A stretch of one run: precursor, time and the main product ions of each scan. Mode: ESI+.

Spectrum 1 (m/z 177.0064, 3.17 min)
147.0074 12
146.0091 6
126.0098 6
125.0112 7
117.9999 7
117.0030 16
116.0055 18
108.9946 5
108.0011 3
106.0102 5
105.0113 13
104.0142 67
97.0030 12
96.0052 31
95.0090 100
91.0546 6
86.9943 14
86.0029 27
78.9923 4
76.9983 6

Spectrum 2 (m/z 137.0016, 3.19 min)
125.0107 5
116.9972 6
116.0059 9
108.0126 8
104.0143 41
102.9535 3
97.0071 4
95.9985 80
95.9777 4
95.0088 94
87.9965 4
87.9285 7
86.9929 100
86.0022 23
85.8957 3
78.9912 9
77.9868 22
76.9976 6

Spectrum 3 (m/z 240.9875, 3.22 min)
198.9957 30
181.1256 10
181.0825 7
180.9847 62
173.0248 9
170.9984 8
165.9614 6
164.1123 7
163.9729 6
163.1109 42
162.9724 71
155.0867 5
145.1015 8
135.1170 8
134.9759 9
120.9803 17
119.0480 7
111.0432 8
105.0439 6
102.9702 38
97.0633 6
95.0845 14
93.0696 15
91.0534 12
84.9584 100
83.0850 9
83.0475 7
79.0542 26

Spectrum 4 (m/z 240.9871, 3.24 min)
227.1326 10
198.9949 24
184.9825 8
182.0018 8
181.1199 12
180.9843 57
171.0038 6
163.1127 20
162.9742 28
162.9395 5
152.9942 24
148.9644 6
145.1002 10
144.0626 9
140.0060 7
135.0851 6
128.9894 7
119.0877 12
119.0650 11
117.0666 5
108.0873 5
107.0853 11
103.9826 6
102.9638 9
95.0893 10
91.0542 15
84.9598 100
79.0449 8

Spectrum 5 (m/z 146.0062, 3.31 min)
134.9181 18
125.9635 9
117.9116 4
117.0004 13
116.9083 18
108.9576 6
108.0124 8
107.9254 7
106.9980 7
106.9649 5
106.9182 3
105.0129 8
104.0131 55
102.9551 12
95.9976 36
95.0098 100
90.9490 18
88.9679 16
86.9923 34
86.0044 15
77.9869 32
74.9367 5
72.9372 6
71.9208 4
70.9555 15

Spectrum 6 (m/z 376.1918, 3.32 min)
346.1982 21
328.1832 11
285.9236 11
281.2210 8
247.1517 13
239.1845 10
219.0204 15
195.0041 22
193.1024 9
187.1115 8
185.1346 11
183.1220 13
177.0085 58
161.1335 8
158.9976 100
155.0872 13
153.0051 9
147.0859 9
145.1019 16
135.1172 12
134.9971 68
131.0819 9
129.0694 9
116.9858 47
109.1035 9
98.9754 88
93.0697 11
83.0827 9

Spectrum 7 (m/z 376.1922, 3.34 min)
277.1696 14
247.1502 13
237.1637 17
225.1626 31
219.0324 30
213.0096 17
211.1503 19
209.1300 14
201.0000 12
199.1503 22
195.0006 22
187.0337 11
177.0101 52
176.9888 17
171.1155 15
160.9993 13
158.9949 53
157.1039 23
152.9939 21
146.9972 15
145.0985 12
137.0093 11
134.9944 23
123.0718 15
116.9861 83
109.0990 11
105.0709 26
98.9762 100

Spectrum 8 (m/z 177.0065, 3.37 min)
147.0052 13
146.0078 10
126.0088 9
125.0129 8
118.9959 7
118.0003 10
117.0041 25
116.0056 20
109.9898 4
108.9961 8
107.0009 6
105.0157 11
104.0142 53
99.0062 5
97.9988 5
97.0036 18
96.0060 31
95.0091 100
87.9980 17
86.9954 13
86.0033 25
76.9988 4

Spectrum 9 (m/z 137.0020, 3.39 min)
125.0141 4
120.9626 5
116.0052 7
108.0095 4
106.9997 6
104.0153 49
102.9504 5
102.0042 9
100.9341 3
99.0052 3
97.0023 11
95.9982 88
95.0090 100
89.9824 3
87.9276 5
87.9083 4
86.9931 70
86.0031 25
79.0223 7
77.9866 25
77.0114 3
76.9906 3

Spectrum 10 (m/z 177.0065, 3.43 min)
147.0040 9
146.0081 4
126.0101 7
125.0101 8
118.0000 6
117.0054 11
116.0063 14
105.0127 9
104.9965 3
104.0143 41
98.0040 3
97.0056 9
96.0051 29
95.0093 100
91.0550 7
86.9999 10
86.0036 34

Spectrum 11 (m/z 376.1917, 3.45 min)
346.1900 14
337.1886 10
277.1620 18
238.1549 15
221.1338 10
195.0181 25
194.9963 11
187.1545 14
185.1345 13
183.1146 10
177.0077 62
171.1195 15
169.1002 21
159.1219 11
158.9967 63
153.0079 15
147.1149 13
143.0831 12
134.9969 67
133.1001 18
121.1014 9
120.0926 13
116.9862 68
109.1000 16
107.0848 21
105.0698 16
98.9754 100
81.0692 14

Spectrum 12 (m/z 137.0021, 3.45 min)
125.0086 11
120.9632 5
116.0042 13
113.8887 3
109.9892 3
107.9889 3
107.0004 5
104.0135 28
97.9929 4
97.9742 3
97.0030 9
95.9990 52
95.0088 100
87.9933 3
87.9294 3
86.9923 75
86.0027 30
78.9930 5
77.9870 23
76.9975 7

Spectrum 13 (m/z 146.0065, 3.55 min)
125.0134 15
124.9359 11
118.9077 10
117.9480 15
116.9995 15
116.0051 36
108.9949 14
104.0132 29
100.9806 10
95.9977 18
95.0099 100
90.9473 24
88.9695 18
86.9926 26
86.0020 21
79.0237 18
77.9853 9
76.9995 11
72.9346 8
70.9580 26

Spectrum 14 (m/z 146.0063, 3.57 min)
134.9145 12
129.9245 4
125.0098 9
122.9346 4
117.9105 7
116.0055 7
113.0205 11
106.0668 7
104.0156 63
98.0096 5
97.0000 17
95.9998 52
95.0097 100
92.0995 8
91.9560 7
90.9463 6
88.9667 5
87.9255 12
87.8875 5
86.9926 31
86.0044 59
78.9959 11
77.9852 42

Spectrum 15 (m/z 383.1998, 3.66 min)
353.7027 8
353.1982 17
344.1928 7
328.1792 9
281.2287 8
239.1808 7
219.0186 25
211.1467 7
195.0003 15
187.1481 7
177.0072 72
175.1531 7
173.1320 11
169.1047 10
158.9972 85
157.0994 12
153.0060 14
147.1189 13
143.0874 7
135.1176 9
134.9963 42
133.1010 14
123.1182 9
119.0881 10
116.9855 62
109.0996 9
98.9757 100
95.0853 7

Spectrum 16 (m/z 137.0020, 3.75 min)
118.9487 5
116.1361 4
116.0059 12
108.8477 3
108.0086 6
105.0065 4
104.0141 8
99.9766 6
95.9976 71
95.0093 100
87.9977 6
87.9297 5
86.9932 88
86.0059 32
85.9727 5
81.9699 4
77.9878 35
76.9939 8
70.9870 5

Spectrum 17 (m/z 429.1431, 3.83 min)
387.1556 27
370.1444 10
369.1415 100
351.1286 15
328.1530 3
327.1478 37
310.1501 4
309.1398 55
291.1253 10
264.1342 5
263.1352 13
261.1210 3
246.1262 7
245.1236 23
227.0948 6
187.0666 7
171.0044 3
169.0556 16
152.9896 5
151.0439 4
134.9778 4
133.0336 4
92.9905 3

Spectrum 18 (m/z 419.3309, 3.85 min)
419.3254 59
401.3232 25
241.1632 22
201.1249 25
199.1486 22
197.1317 38
183.1165 49
173.1339 23
171.1183 49
159.1138 27
157.1020 28
156.0974 25
149.1346 22
147.1186 24
145.1021 27
143.0834 32
135.1170 21
133.1028 31
129.0699 24
121.1015 22
119.0855 100
109.1013 47
105.0686 23
105.0539 22
93.0713 30
91.0548 30
83.0882 24
79.0536 23

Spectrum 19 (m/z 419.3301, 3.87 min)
419.3292 100
401.3231 45
363.2802 26
311.2234 33
265.1922 28
231.1313 28
217.1676 33
208.1223 30
201.1274 56
197.1259 27
185.1393 32
183.1196 57
173.1370 29
169.1028 35
161.1345 33
157.1036 81
156.0868 32
155.0860 49
149.0249 26
143.0876 31
131.0881 36
123.1157 45
119.0852 33
107.0847 38
105.0717 35
95.0851 51
91.0553 25
79.0555 49

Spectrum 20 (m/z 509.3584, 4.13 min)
509.3598 100
493.2835 6
493.1108 4
446.1395 3
429.3202 7
408.8227 3
388.1146 4
372.0885 4
341.1523 4
339.3070 4
338.8155 3
329.9965 3
321.8031 3
271.0889 3
254.9419 3
230.9254 4
227.2022 5
223.1106 3
213.0246 5
197.1324 3
190.9671 5
181.1264 5
179.0423 5
172.1206 4
160.0784 3
119.0867 5
110.1059 4
78.8918 8

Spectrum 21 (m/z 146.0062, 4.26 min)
136.9075 7
116.0067 16
108.9587 19
108.0087 14
104.0137 41
96.9997 28
95.0094 34
86.9924 18
86.0009 100
71.9373 15

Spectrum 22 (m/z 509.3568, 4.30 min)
509.3636 100
491.3754 9
463.1579 5
449.2576 6
432.1647 4
431.2522 4
426.8242 12
393.2150 6
368.2673 4
334.2456 4
309.1311 5
308.1277 8
305.1393 4
303.0998 5
271.1496 6
270.2841 6
259.1348 4
257.0920 7
251.1403 9
241.9570 9
200.0544 4
194.0281 6
163.9264 5
159.1176 6
159.0878 3
158.0692 6
143.0834 5
136.9735 6

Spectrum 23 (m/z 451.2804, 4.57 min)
451.2846 47
392.2641 21
391.2620 100
368.3560 4
316.1570 4
315.1570 31
267.2227 3
255.2171 4
255.1339 6
199.1497 6
171.1155 6
131.0857 3
123.1109 4
121.1045 3
105.0694 4

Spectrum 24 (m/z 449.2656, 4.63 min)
449.2679 100
407.2610 7
391.2661 4
390.2433 9
389.2462 78
371.1739 3
351.1629 3
271.2011 3
258.1519 4
245.0912 4
231.1369 3
225.1640 5
201.1291 3
200.1546 4
197.1103 5
186.1999 4
185.1327 7
185.0963 3
173.1272 4
169.1024 4
163.1175 5
159.1115 4
156.0909 8
154.0735 3
149.1311 4
149.0577 5
135.0858 6
131.0866 6

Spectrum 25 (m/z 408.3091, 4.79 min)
406.2902 11
391.3425 14
362.3015 8
325.1819 11
322.8229 10
321.2552 11
312.2464 8
275.1701 10
267.1854 9
266.1768 30
251.0162 8
250.1786 100
221.1758 28
215.1489 10
211.0598 14
207.0983 9
205.1604 8
203.1786 9
201.1823 14
197.1286 10
180.0914 8
164.1020 19
150.0875 16
137.0863 9
136.0733 13
119.0880 27
95.0919 12
81.0700 12

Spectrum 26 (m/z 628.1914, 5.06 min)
445.1204 11
429.0920 15
373.0874 9
372.1024 13
371.1023 54
359.0291 25
357.0706 11
356.0706 20
355.0709 87
303.0209 9
301.0631 8
300.0607 18
299.0619 85
297.0831 10
286.0116 14
285.0112 59
283.0333 15
281.0520 11
266.9996 10
227.0301 10
226.0442 19
225.0432 100
224.0648 13
223.0645 57
207.0328 8
167.0555 25
91.0573 28
73.0460 21

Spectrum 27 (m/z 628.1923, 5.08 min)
445.1204 19
429.0884 21
373.0852 9
372.1026 18
371.1002 54
359.0302 33
357.0680 8
356.0704 23
355.0723 94
303.0241 20
301.0510 9
300.0614 24
299.0645 100
286.0093 9
285.0106 64
283.0320 11
281.0501 11
268.9813 8
266.9968 13
226.0453 14
225.0430 87
224.0642 12
223.0667 36
207.0351 9
167.0569 22
149.0461 16
91.0583 21
73.0463 20

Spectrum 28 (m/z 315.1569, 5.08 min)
315.1598 100
273.1521 4
269.0523 4
257.1542 6
256.1316 16
255.1359 28
187.0736 5
152.0014 5
147.0798 6
145.1011 4
131.0846 7
131.0520 7
107.0849 8
105.0364 7
95.0855 7

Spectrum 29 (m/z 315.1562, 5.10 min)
315.1581 100
273.1449 8
259.0923 6
251.8714 3
211.0736 4
188.2284 6
172.0848 6
169.9499 3
162.9546 4
149.0624 11
145.0973 5
132.9621 4
131.0873 4
128.1068 5
119.0846 10
92.0462 5
91.0598 10

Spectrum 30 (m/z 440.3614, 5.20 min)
440.3621 100
422.3514 5
303.2386 6
291.2355 5
233.1879 5
191.1796 5
189.1635 5
181.0276 5
161.1356 5
150.0961 8
149.0976 21
149.0716 5
147.1164 5
145.1039 5
135.1185 9
134.1110 9
133.1027 8
124.1242 6
123.1195 11
122.0996 9
122.0819 5
121.0993 7
121.0665 11
119.0854 12
109.0627 5
105.0701 6
95.0885 5
93.0700 7

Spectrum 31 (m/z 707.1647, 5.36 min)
707.1737 100
447.1173 1
374.1080 1
373.0959 1
372.1020 1
363.0228 1
361.0256 1
358.0408 1
357.0631 1
356.0751 1
355.2045 1
355.0632 1
306.0227 1
301.0636 1
300.0653 1
299.0586 1
287.0179 1
285.0126 1
270.0142 1
269.0008 1
227.0395 2
226.0441 1
225.0435 2
223.0602 1
209.0225 1
167.0561 1
80.9465 1
73.0395 1

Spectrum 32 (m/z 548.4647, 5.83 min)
548.4706 76
298.3159 19
283.3209 15
282.3165 100

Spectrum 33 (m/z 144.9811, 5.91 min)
131.9621 44
121.9669 100
108.9466 9
98.9480 15
95.9524 5

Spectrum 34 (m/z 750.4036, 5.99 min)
711.3863 28
710.3862 32
709.3849 100
709.3066 3
695.3486 4
694.3454 6
693.3540 14
333.0688 3

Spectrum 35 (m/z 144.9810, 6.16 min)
132.9695 6
131.9623 52
123.9625 6
122.9667 4
121.9666 100
120.9621 4
103.9540 9
98.9547 13

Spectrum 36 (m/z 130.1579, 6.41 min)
130.1595 100
126.9678 12
95.7934 6

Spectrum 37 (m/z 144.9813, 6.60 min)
131.9662 13
123.9705 4
121.9665 100
117.0602 5
103.9529 3
98.9514 19

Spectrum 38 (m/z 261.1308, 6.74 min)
261.1330 100
228.9030 10
217.1583 5
212.0213 3
200.9540 5
189.0054 15
175.1342 5
173.0952 6
170.9939 23
170.9753 4
154.9558 9
152.9821 19
151.9417 6
147.9530 6
136.9540 6
133.1069 7
132.0555 9
129.0651 4
123.0680 7
120.9813 7
120.9245 5
110.9564 6
105.0692 6
93.0685 11
92.9472 10

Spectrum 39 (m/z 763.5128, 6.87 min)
686.4429 9
685.4366 26
102.1277 42
101.0707 100
90.9774 3

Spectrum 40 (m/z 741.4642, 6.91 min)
685.4390 12
665.4672 6
664.4578 37
663.4553 100
608.3990 24
607.3951 74
552.3303 16
551.3320 42
496.2713 25
495.2675 100
495.1967 4
440.2097 23
439.2049 76
439.1442 3
384.1432 10
383.1411 52
363.1718 3
328.0778 7
327.0774 23
307.1103 7
251.0462 11
147.1176 6

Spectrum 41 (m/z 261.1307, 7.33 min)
261.1309 100
256.8819 3
251.9057 2
233.9040 4
228.8936 4
220.1726 4
210.8849 15
206.1233 2
189.0880 3
189.0029 3
175.9980 2
172.9542 3
172.0000 3
170.9923 8
163.9821 2
158.9589 2
152.9844 7
147.0780 3
132.0589 3
131.0497 4
128.0606 5
128.0216 2
119.0856 6
115.0508 4
93.9608 4
92.9468 4
74.9314 4

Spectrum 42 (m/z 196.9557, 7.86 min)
174.9541 17
174.8960 10
168.9916 10
155.9488 13
152.9688 56
147.9896 9
144.9814 13
141.9825 11
137.9699 11
137.9398 13
134.9540 100
126.9400 12
121.9110 14
120.9406 37
117.9357 10
115.9526 11
106.9547 12
105.0708 12
104.9602 9
103.9232 13
102.9460 11
96.8999 17
90.9468 8
87.9464 10
86.9431 9
85.9446 13
79.0201 16
69.9340 10

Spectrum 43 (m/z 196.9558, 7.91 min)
196.9591 12
176.9497 11
168.9615 49
168.9326 15
159.0054 9
152.9678 57
150.9773 19
150.9509 45
143.0099 9
140.9238 10
138.9677 14
134.9562 100
131.9518 13
127.0154 11
125.0079 10
122.9240 15
120.9263 16
119.9349 23
118.9678 10
118.9451 20
108.9574 21
105.9335 12
97.0079 32
90.9471 28
79.0542 11
79.0208 63
72.9305 15
71.9484 16

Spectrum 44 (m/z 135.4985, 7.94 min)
118.9246 8
116.9072 11
116.0092 28
109.9906 9
108.9575 39
108.9402 10
106.9227 7
104.0120 38
102.9520 10
100.9422 10
96.0002 69
95.0757 13
95.0083 100
90.9491 70
89.9448 28
88.9514 8
88.1129 10
86.9930 84
86.0036 7
81.0191 10
78.9632 9
77.9863 10
74.9523 8
72.9351 29
71.9430 10
71.9287 18
70.9581 10
70.9275 7

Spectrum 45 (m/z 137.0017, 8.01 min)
125.0120 15
120.9630 4
117.0010 3
116.0052 23
108.0131 8
104.0138 38
99.0070 10
97.0035 18
95.9981 68
95.0090 100
87.9958 7
86.9927 87
86.0035 23
80.0094 3
79.0205 5
77.9875 21
76.9985 8

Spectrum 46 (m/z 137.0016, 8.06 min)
125.0120 8
116.0064 13
105.0037 5
104.0148 57
97.0030 13
95.9988 62
95.0085 100
87.9970 10
86.9928 70
86.0043 28
80.0104 4
77.9881 11
76.9973 4

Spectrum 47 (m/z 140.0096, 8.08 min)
126.9736 7
125.9729 30
124.9996 6
124.9654 28
123.9768 5
122.9517 8
120.0273 5
119.0163 20
117.0145 5
115.0178 6
111.0048 5
110.0077 19
108.9592 5
106.9630 4
105.9690 6
104.9588 8
104.0152 6
101.9928 6
99.0050 57
97.0076 100
96.0054 9
95.0014 8
90.9878 6
88.9906 8
80.9928 41
78.9981 29
76.9607 6

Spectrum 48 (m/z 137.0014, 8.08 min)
125.0098 16
116.0057 14
107.0007 7
105.0049 5
104.0133 36
99.0056 4
95.9994 85
95.9722 6
95.0096 100
87.9965 4
86.9932 71
86.0015 32
77.9866 25

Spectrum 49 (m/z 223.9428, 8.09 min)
196.9517 23
194.9881 15
185.9433 15
183.0101 15
179.9562 14
178.9469 23
166.9408 27
156.9691 26
155.9557 29
155.0255 32
154.9939 43
154.9463 27
152.9675 72
151.9591 18
150.9545 19
146.9897 14
138.9514 17
137.0115 44
136.9317 27
134.9567 100
128.9380 17
120.9439 26
118.9393 26
118.9215 32
108.9565 20
85.9447 14
79.0202 36
72.9346 27

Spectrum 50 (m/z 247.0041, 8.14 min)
204.9354 6
189.9158 9
187.0018 58
186.9300 34
171.9845 7
171.9062 20
168.9916 35
168.9175 20
161.0110 5
159.0071 100
153.8944 22
144.0104 4
143.9838 37
143.9592 3
143.0121 38
142.0019 4
140.9962 23
127.9890 5
125.9755 4
125.0019 25
99.0004 3
97.0065 5
90.9025 15

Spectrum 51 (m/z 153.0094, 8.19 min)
150.9641 16
141.9894 13
141.0156 20
140.9800 42
140.0058 7
138.9996 8
138.9537 9
135.9281 8
132.0152 9
126.9669 8
123.0089 15
120.9407 7
118.0149 18
110.0201 38
109.0091 9
108.9887 7
108.9604 19
106.9774 6
104.9932 18
101.0124 13
100.9489 7
97.0078 100
92.9978 6
90.9460 49
88.9936 8
79.0188 15
78.9967 37
72.9365 19

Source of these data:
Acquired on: Maxis II HD Bruker q-TOF
Run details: run type: standard
Dataset: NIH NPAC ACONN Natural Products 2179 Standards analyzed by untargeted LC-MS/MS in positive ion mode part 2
